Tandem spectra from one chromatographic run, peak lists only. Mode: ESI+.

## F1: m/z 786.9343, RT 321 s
101.074: 11%
110.075: 10%
120.085: 33%
129.106: 98%
136.080: 67%
141.107: 14%
155.086: 16%
166.091: 35%
169.102: 17%
172.120: 64%
186.128: 12%
199.113: 13%
200.144: 14%
209.098: 11%
212.109: 29%
215.144: 17%
217.143: 100%
218.146: 14%
223.115: 16%
226.125: 27%
227.110: 18%
228.140: 12%
230.119: 20%
243.143: 10%
244.136: 17%
245.138: 23%
270.151: 12%
297.201: 17%
325.195: 23%
340.196: 11%
343.206: 12%
371.203: 11%
496.270: 11%
612.316: 11%
618.837: 9%
641.270: 14%

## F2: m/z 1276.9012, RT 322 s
104.055: 34%
110.074: 52%
120.085: 45%
129.106: 71%
136.079: 57%
157.099: 47%
169.102: 36%
230.116: 47%
237.134: 67%
238.122: 79%
270.151: 46%
276.177: 33%
305.105: 32%
308.097: 39%
329.159: 56%
339.175: 70%
340.178: 33%
357.188: 40%
374.211: 41%
408.111: 36%
411.092: 34%
431.158: 36%
434.125: 52%
467.240: 39%
485.247: 92%
486.250: 39%
536.182: 39%
537.158: 38%
539.155: 43%
593.163: 35%
606.310: 46%
668.201: 45%
713.205: 37%
766.225: 100%
767.228: 38%
841.262: 45%

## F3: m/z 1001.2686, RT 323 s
120.082: 8%
129.105: 50%
136.078: 23%
155.085: 8%
159.080: 9%
166.089: 13%
169.100: 10%
169.135: 6%
172.118: 26%
186.126: 7%
200.142: 7%
212.106: 16%
215.143: 7%
217.140: 100%
218.143: 10%
219.137: 7%
223.110: 14%
226.123: 8%
227.107: 16%
230.116: 12%
233.135: 6%
242.153: 6%
244.133: 7%
245.135: 24%
270.150: 6%
297.196: 12%
324.161: 7%
325.192: 11%
329.187: 5%
371.199: 6%
541.270: 8%
597.293: 5%
612.310: 11%
618.331: 9%
641.265: 7%
740.402: 7%

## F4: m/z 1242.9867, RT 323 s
104.055: 17%
120.084: 7%
129.105: 17%
136.079: 11%
167.084: 7%
169.100: 7%
174.062: 9%
185.097: 16%
216.099: 8%
230.118: 11%
235.062: 7%
238.123: 14%
256.133: 15%
258.094: 9%
270.149: 6%
292.083: 28%
305.103: 37%
306.107: 6%
329.154: 8%
339.171: 21%
357.182: 14%
363.123: 8%
374.208: 8%
408.114: 24%
409.118: 8%
410.110: 6%
431.148: 28%
465.137: 100%
466.139: 27%
467.134: 19%
467.232: 10%
485.243: 25%
486.245: 10%
536.175: 53%
537.177: 12%
538.171: 10%

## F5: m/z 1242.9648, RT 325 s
104.053: 23%
110.072: 7%
129.102: 22%
136.075: 11%
146.064: 7%
167.081: 6%
185.091: 13%
216.098: 8%
230.113: 9%
235.056: 9%
237.128: 6%
238.119: 13%
256.127: 15%
258.089: 6%
292.078: 29%
305.098: 38%
307.094: 7%
329.148: 9%
339.164: 13%
357.176: 19%
363.114: 7%
374.200: 9%
408.107: 31%
409.110: 6%
431.140: 37%
432.142: 11%
465.129: 100%
466.132: 22%
467.126: 14%
467.224: 13%
485.233: 29%
486.236: 9%
536.165: 47%
537.168: 14%
538.165: 9%
606.294: 6%

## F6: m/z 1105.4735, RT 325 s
104.054: 17%
129.102: 100%
136.075: 31%
146.065: 20%
155.081: 20%
159.076: 20%
166.086: 31%
169.095: 27%
172.115: 23%
174.058: 18%
200.139: 27%
212.102: 53%
213.106: 17%
217.136: 68%
223.109: 33%
226.119: 32%
227.102: 19%
228.133: 19%
230.113: 39%
244.130: 22%
245.132: 24%
270.145: 17%
287.142: 46%
292.165: 18%
297.191: 31%
324.155: 31%
325.187: 33%
328.184: 17%
343.197: 17%
412.219: 21%
541.262: 17%
612.296: 30%
641.251: 25%
740.390: 37%
741.394: 16%
803.410: 16%

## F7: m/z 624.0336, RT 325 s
477.989: 4%
540.005: 11%
558.016: 4%
622.030: 100%

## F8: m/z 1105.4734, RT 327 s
101.071: 15%
129.102: 100%
136.076: 37%
155.083: 18%
166.086: 28%
172.115: 14%
200.139: 29%
212.104: 34%
215.138: 18%
217.137: 43%
223.106: 31%
226.118: 13%
227.103: 27%
228.133: 16%
230.114: 30%
243.131: 16%
244.127: 24%
245.132: 15%
258.108: 13%
270.146: 14%
287.143: 28%
292.124: 13%
297.191: 29%
324.151: 15%
325.186: 37%
329.180: 18%
358.205: 12%
412.218: 15%
468.242: 13%
505.270: 18%
541.258: 13%
597.282: 15%
612.299: 16%
674.860: 14%
740.393: 24%
803.406: 12%

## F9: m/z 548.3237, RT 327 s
102.067: 38%
111.075: 10%
113.061: 13%
115.073: 10%
116.077: 11%
124.081: 60%
131.066: 12%
133.085: 100%
134.092: 19%
137.065: 14%
139.050: 11%
144.076: 18%
146.092: 22%
147.040: 13%
153.873: 11%
155.099: 32%
161.115: 12%
166.087: 13%
174.077: 12%
175.094: 14%
177.112: 45%
188.098: 21%
218.103: 11%
219.096: 10%
221.138: 20%
242.191: 12%
251.148: 13%
262.120: 10%
273.890: 10%
275.174: 10%
304.156: 10%
437.234: 14%
472.261: 11%
518.608: 10%
528.281: 13%
539.321: 10%

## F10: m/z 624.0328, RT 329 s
477.987: 5%
540.006: 13%
558.016: 4%
622.030: 100%

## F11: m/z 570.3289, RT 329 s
102.069: 79%
124.080: 24%
133.086: 100%
136.078: 16%
138.030: 23%
141.068: 15%
143.066: 14%
144.075: 54%
146.098: 14%
155.105: 14%
160.046: 21%
166.090: 29%
168.107: 25%
174.090: 14%
177.111: 83%
178.116: 14%
188.099: 32%
189.044: 19%
190.118: 23%
190.140: 16%
221.140: 27%
283.176: 30%
375.194: 18%
392.205: 16%
393.215: 25%
419.220: 23%

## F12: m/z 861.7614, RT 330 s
104.052: 29%
110.071: 67%
120.081: 100%
129.102: 66%
136.076: 71%
147.112: 18%
157.097: 21%
166.086: 30%
167.083: 19%
171.112: 15%
181.105: 23%
209.102: 21%
216.098: 23%
230.115: 28%
235.115: 15%
237.126: 21%
238.120: 16%
248.159: 64%
266.124: 18%
282.143: 18%
292.079: 22%
305.095: 21%
329.146: 28%
329.186: 15%
337.196: 53%
339.165: 21%
357.178: 16%
365.192: 35%
408.106: 18%
408.232: 25%
431.139: 16%
436.229: 40%
446.261: 57%
465.131: 32%
485.231: 17%
861.763: 58%

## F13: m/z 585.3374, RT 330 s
102.068: 26%
110.067: 26%
116.069: 19%
120.082: 22%
124.078: 27%
131.073: 16%
133.085: 100%
134.089: 22%
136.073: 16%
138.030: 23%
144.077: 45%
155.095: 24%
166.087: 49%
177.112: 60%
181.034: 18%
182.061: 26%
188.102: 42%
207.058: 15%
210.111: 15%
221.138: 22%
247.135: 25%
381.710: 14%
419.227: 28%
481.261: 16%
507.281: 16%
525.269: 14%
558.023: 17%
567.295: 17%

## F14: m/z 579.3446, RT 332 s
89.066: 16%
102.067: 36%
104.053: 14%
124.080: 23%
131.062: 13%
133.086: 100%
144.079: 26%
146.093: 30%
149.020: 14%
152.056: 13%
152.078: 13%
155.094: 13%
159.097: 13%
166.090: 24%
167.101: 15%
174.082: 18%
177.112: 73%
188.095: 15%
196.079: 14%
199.125: 16%
200.141: 13%
210.134: 14%
219.994: 14%
221.139: 18%
233.070: 13%
243.185: 15%
265.168: 14%
313.203: 18%
352.172: 13%
353.213: 13%
479.250: 26%
490.803: 14%
491.772: 14%
507.285: 14%
549.361: 13%
551.301: 14%

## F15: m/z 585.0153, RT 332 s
102.068: 18%
120.081: 16%
124.081: 31%
129.100: 21%
131.073: 16%
133.086: 100%
144.076: 39%
146.094: 23%
149.030: 12%
155.099: 20%
166.090: 36%
168.108: 14%
175.098: 19%
177.111: 53%
185.076: 12%
185.098: 11%
188.104: 19%
220.921: 12%
221.141: 17%
265.169: 16%
322.184: 12%
327.166: 12%
349.185: 13%
424.911: 12%
437.235: 13%
478.193: 13%
478.476: 12%
538.282: 11%
544.350: 13%
558.017: 19%
573.326: 15%

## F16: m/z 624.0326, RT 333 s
475.993: 3%
477.988: 5%
540.005: 11%
558.015: 4%
622.029: 100%

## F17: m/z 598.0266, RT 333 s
102.065: 12%
124.081: 12%
133.086: 100%
134.093: 11%
144.078: 22%
146.092: 25%
155.094: 22%
166.088: 18%
168.107: 14%
169.136: 12%
172.068: 12%
174.061: 14%
177.111: 42%
188.103: 19%
200.135: 12%
201.118: 12%
212.917: 11%
221.983: 11%
226.077: 12%
227.133: 11%
228.083: 11%
235.162: 11%
235.787: 10%
240.118: 21%
251.151: 13%
253.130: 12%
314.203: 11%
336.161: 11%
337.190: 11%
375.683: 12%
378.180: 12%
393.217: 14%
402.167: 12%
437.235: 16%
558.014: 11%
595.328: 12%

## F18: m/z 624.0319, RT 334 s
393.970: 3%
477.987: 6%
540.005: 12%
558.015: 4%
622.029: 100%

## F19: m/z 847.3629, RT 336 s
120.081: 21%
129.102: 62%
136.076: 38%
155.081: 17%
166.086: 25%
169.097: 13%
172.114: 51%
185.165: 11%
193.097: 10%
199.106: 10%
200.137: 18%
212.102: 22%
215.138: 15%
216.097: 9%
217.136: 100%
223.108: 15%
226.118: 21%
227.101: 15%
228.133: 14%
230.112: 21%
233.131: 10%
244.129: 11%
245.079: 10%
245.132: 21%
258.107: 11%
270.144: 16%
297.191: 16%
324.153: 15%
325.185: 14%
329.179: 10%
340.185: 10%
468.240: 11%
496.250: 10%
612.297: 11%
618.312: 11%
618.817: 11%

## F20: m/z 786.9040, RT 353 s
103.052: 22%
110.073: 21%
129.103: 100%
136.075: 80%
155.082: 26%
166.086: 27%
168.037: 19%
169.098: 34%
169.133: 21%
172.114: 62%
177.104: 28%
183.111: 20%
186.123: 22%
199.107: 17%
209.093: 16%
212.103: 39%
215.138: 28%
217.083: 21%
217.136: 86%
218.139: 31%
223.108: 60%
227.104: 30%
244.099: 19%
244.127: 17%
270.145: 27%
283.138: 17%
297.191: 20%
314.173: 17%
325.180: 32%
340.190: 28%
343.209: 19%
349.153: 18%
470.263: 17%
596.325: 22%
612.317: 17%
622.022: 24%

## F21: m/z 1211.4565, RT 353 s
102.057: 20%
127.088: 18%
136.073: 15%
155.085: 15%
183.077: 39%
201.085: 49%
210.122: 16%
231.101: 18%
243.142: 15%
256.128: 15%
268.117: 17%
272.135: 15%
284.125: 35%
302.131: 36%
307.141: 17%
312.118: 18%
330.128: 42%
331.129: 16%
355.133: 24%
355.167: 16%
356.227: 18%
385.165: 18%
395.155: 16%
413.166: 76%
414.164: 18%
414.198: 19%
431.176: 43%
432.178: 17%
460.200: 16%
484.203: 100%
485.209: 18%
502.215: 24%
571.237: 14%
589.242: 35%
628.254: 26%
640.803: 17%

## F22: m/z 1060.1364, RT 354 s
120.078: 28%
129.103: 23%
141.104: 23%
143.081: 25%
143.115: 29%
155.082: 32%
171.111: 28%
183.075: 93%
201.086: 99%
213.087: 56%
227.178: 27%
229.121: 30%
230.111: 23%
242.148: 41%
256.128: 28%
272.121: 23%
284.124: 62%
302.134: 50%
313.150: 23%
330.129: 80%
331.124: 24%
367.157: 24%
371.161: 23%
385.164: 41%
395.150: 23%
413.164: 98%
431.174: 80%
432.179: 29%
456.201: 30%
484.202: 100%
486.227: 24%
502.212: 53%
571.225: 29%
589.240: 26%
629.245: 23%
1020.218: 23%

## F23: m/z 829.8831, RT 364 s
104.050: 22%
110.071: 29%
120.082: 100%
121.086: 26%
129.102: 82%
130.064: 35%
132.080: 29%
136.075: 50%
143.118: 27%
147.110: 21%
155.118: 22%
159.091: 100%
159.115: 24%
160.097: 19%
168.099: 21%
170.057: 32%
173.130: 33%
185.162: 31%
199.068: 24%
201.122: 31%
202.079: 19%
203.085: 19%
213.156: 29%
231.109: 21%
233.096: 20%
240.131: 19%
244.087: 22%
277.113: 20%
288.130: 31%
310.150: 20%
316.126: 32%
392.141: 21%
473.156: 24%
557.732: 20%
662.848: 19%
820.919: 20%

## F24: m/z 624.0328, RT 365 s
475.992: 3%
477.988: 5%
540.005: 12%
558.016: 4%
622.030: 100%

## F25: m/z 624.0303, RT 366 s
393.970: 3%
455.986: 3%
475.992: 4%
477.988: 5%
540.006: 13%
558.016: 4%
622.029: 100%

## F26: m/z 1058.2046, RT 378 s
118.084: 22%
120.079: 59%
129.102: 100%
130.104: 31%
136.073: 23%
159.089: 30%
185.130: 23%
187.107: 24%
187.145: 29%
197.125: 29%
199.141: 28%
202.082: 24%
214.155: 33%
231.174: 25%
243.134: 25%
244.094: 37%
261.163: 23%
298.141: 40%
314.170: 25%
342.167: 23%
344.146: 23%
375.190: 32%
390.207: 22%
411.184: 60%
413.231: 26%
415.215: 33%
429.194: 29%
454.218: 22%
542.278: 30%
554.244: 28%
613.315: 27%
689.747: 24%
799.386: 24%
809.389: 22%
1015.519: 24%
1016.526: 26%

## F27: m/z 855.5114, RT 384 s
110.073: 23%
118.082: 18%
120.080: 91%
121.083: 26%
129.102: 100%
136.077: 23%
155.079: 20%
157.060: 22%
159.090: 19%
169.134: 18%
184.072: 24%
187.109: 23%
199.105: 20%
201.124: 28%
215.102: 27%
216.101: 24%
217.096: 19%
225.123: 18%
226.079: 25%
228.171: 18%
231.046: 24%
233.163: 37%
235.103: 19%
240.130: 17%
245.132: 22%
268.160: 19%
300.146: 32%
301.152: 23%
308.095: 19%
314.063: 17%
326.129: 23%
354.182: 22%
356.236: 26%
414.224: 19%
467.259: 18%
681.386: 18%

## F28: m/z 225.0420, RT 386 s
84.864: 3%
91.898: 3%
98.965: 4%
105.966: 3%
118.945: 3%
133.014: 7%
134.842: 3%
135.014: 3%
137.009: 4%
151.023: 11%
155.017: 3%
163.970: 7%
169.036: 5%
170.036: 3%
171.010: 4%
171.032: 3%
176.009: 3%
177.961: 5%
178.965: 5%
180.980: 5%
188.994: 3%
189.021: 4%
191.002: 44%
191.999: 26%
192.998: 13%
194.993: 7%
198.991: 7%
207.031: 46%
208.032: 21%
209.011: 92%
210.010: 26%
210.989: 7%
211.010: 13%
213.024: 3%
214.982: 5%
225.042: 100%

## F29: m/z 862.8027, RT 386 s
101.069: 26%
113.069: 22%
120.081: 100%
129.102: 56%
132.083: 29%
136.074: 50%
141.102: 21%
159.087: 25%
166.087: 20%
169.097: 21%
185.095: 25%
185.170: 23%
197.128: 33%
198.121: 21%
209.135: 26%
212.102: 24%
216.099: 28%
226.117: 25%
230.115: 31%
231.109: 19%
233.162: 26%
237.134: 27%
242.191: 24%
245.130: 19%
268.226: 19%
277.113: 19%
299.107: 25%
339.173: 21%
341.217: 20%
357.173: 20%
388.191: 24%
428.228: 19%
621.315: 19%
663.353: 30%
742.364: 19%
822.437: 20%

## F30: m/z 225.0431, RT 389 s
133.013: 8%
151.025: 4%
162.970: 4%
169.034: 3%
178.964: 5%
189.022: 5%
191.001: 60%
192.001: 18%
192.998: 10%
196.975: 6%
207.032: 44%
208.032: 20%
209.012: 82%
210.012: 23%
211.008: 15%
212.010: 3%
214.983: 4%
225.042: 100%

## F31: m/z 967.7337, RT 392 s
118.083: 10%
120.081: 61%
121.043: 11%
129.065: 13%
129.101: 100%
159.091: 20%
171.146: 19%
181.101: 10%
183.111: 12%
185.056: 11%
187.106: 59%
199.141: 15%
201.123: 14%
211.141: 10%
213.158: 12%
214.121: 13%
215.102: 32%
215.139: 14%
216.099: 13%
228.170: 30%
229.117: 13%
231.059: 20%
231.168: 19%
233.163: 26%
243.133: 12%
244.092: 20%
261.157: 22%
285.153: 16%
301.146: 16%
314.171: 12%
330.128: 13%
347.103: 14%
356.229: 16%
390.200: 17%
441.326: 10%
604.299: 12%

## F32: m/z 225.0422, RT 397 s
68.090: 4%
99.938: 4%
99.992: 4%
101.946: 3%
117.944: 5%
133.014: 10%
134.014: 4%
137.013: 4%
138.009: 4%
154.169: 4%
162.971: 6%
164.984: 5%
169.034: 4%
175.978: 5%
178.967: 7%
189.020: 5%
191.001: 78%
192.001: 35%
192.999: 14%
193.991: 4%
194.998: 7%
196.975: 10%
197.970: 4%
198.958: 3%
201.059: 4%
207.032: 51%
208.031: 21%
208.074: 4%
209.011: 92%
210.012: 27%
211.009: 24%
212.003: 6%
213.003: 5%
214.987: 7%
218.223: 4%
225.043: 100%

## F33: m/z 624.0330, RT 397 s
393.968: 4%
477.988: 5%
540.005: 12%
558.016: 4%
622.029: 100%

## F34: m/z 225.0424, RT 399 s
104.984: 4%
113.969: 4%
114.949: 4%
117.017: 4%
133.014: 14%
137.015: 5%
137.962: 4%
138.006: 8%
149.023: 8%
151.024: 7%
153.018: 4%
155.989: 4%
160.952: 6%
164.984: 5%
166.989: 5%
171.017: 4%
176.976: 4%
179.963: 5%
180.981: 10%
182.087: 4%
187.831: 4%
191.000: 61%
191.207: 4%
192.000: 22%
193.000: 20%
196.979: 8%
198.992: 7%
204.146: 4%
207.031: 44%
208.033: 10%
209.011: 54%
209.054: 6%
210.012: 26%
211.011: 12%
212.007: 5%
225.043: 100%

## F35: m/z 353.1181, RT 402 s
93.990: 4%
102.995: 6%
112.000: 6%
121.006: 7%
130.011: 11%
139.017: 6%
149.025: 18%
167.998: 20%
177.004: 32%
181.017: 3%
186.009: 49%
189.023: 3%
195.015: 100%
196.017: 3%
204.020: 35%
207.034: 4%
209.031: 6%
214.040: 4%
223.046: 12%
225.046: 4%
233.014: 4%
251.025: 5%
269.036: 4%

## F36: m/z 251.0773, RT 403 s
93.993: 4%
102.997: 5%
111.999: 4%
121.004: 4%
121.029: 14%
130.011: 8%
139.015: 3%
148.969: 5%
148.994: 5%
149.025: 100%
150.027: 15%
150.985: 3%
154.985: 3%
156.994: 5%
158.001: 5%
160.973: 4%
161.988: 3%
166.001: 3%
166.979: 8%
177.056: 4%
178.979: 6%
180.000: 4%
184.989: 4%
186.007: 5%
193.992: 7%
194.980: 3%
195.015: 11%
196.976: 4%
203.001: 5%
204.018: 14%
207.038: 4%
220.953: 6%
221.960: 4%
222.968: 4%
238.965: 4%

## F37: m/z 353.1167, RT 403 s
93.989: 5%
102.995: 7%
112.000: 8%
121.005: 8%
130.011: 10%
139.016: 5%
149.024: 17%
167.997: 25%
177.003: 39%
186.008: 54%
195.014: 100%
196.014: 3%
204.019: 34%
204.981: 3%
205.032: 3%
207.034: 4%
209.029: 8%
214.039: 5%
222.992: 3%
223.045: 16%
225.044: 4%
233.014: 3%
251.023: 5%
269.034: 4%

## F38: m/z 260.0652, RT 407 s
81.930: 4%
93.990: 11%
102.995: 16%
105.037: 5%
111.999: 22%
121.006: 22%
121.030: 16%
130.011: 48%
139.015: 36%
140.001: 6%
149.025: 76%
150.030: 11%
151.993: 7%
159.020: 5%
163.009: 9%
165.970: 5%
167.998: 12%
172.012: 5%
177.003: 32%
177.982: 6%
181.018: 13%
186.009: 36%
189.023: 16%
195.014: 100%
195.990: 4%
196.981: 5%
203.986: 7%
204.020: 23%
204.983: 6%
207.034: 13%
222.994: 8%
225.046: 19%
233.014: 9%
241.005: 4%
243.055: 16%
251.022: 5%

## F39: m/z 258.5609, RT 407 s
92.026: 6%
93.038: 6%
101.061: 5%
105.033: 6%
111.999: 5%
112.041: 6%
121.029: 14%
130.014: 7%
132.974: 8%
147.992: 5%
149.025: 100%
149.978: 5%
150.029: 16%
150.981: 8%
151.993: 11%
156.995: 5%
162.969: 5%
164.000: 5%
165.970: 7%
167.036: 6%
176.835: 6%
183.022: 5%
184.984: 5%
189.021: 5%
190.003: 6%
190.982: 5%
194.969: 7%
195.011: 14%
195.984: 5%
203.053: 5%
204.968: 6%
221.077: 5%
225.051: 6%
227.016: 6%
238.999: 6%
241.011: 5%

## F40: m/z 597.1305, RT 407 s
149.025: 5%
207.035: 11%
225.045: 4%
233.012: 7%
243.054: 5%
245.083: 3%
251.028: 11%
269.037: 14%
281.052: 63%
282.056: 8%
299.063: 100%
300.068: 13%
317.074: 27%
318.076: 4%
375.038: 6%
393.050: 10%
394.059: 5%
411.058: 3%

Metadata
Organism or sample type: Homo sapiens
Instrument: maXis
Preparation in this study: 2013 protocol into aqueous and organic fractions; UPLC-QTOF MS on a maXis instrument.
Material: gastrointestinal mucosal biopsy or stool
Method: aqueous extract, maXis
Dataset: Human dataset
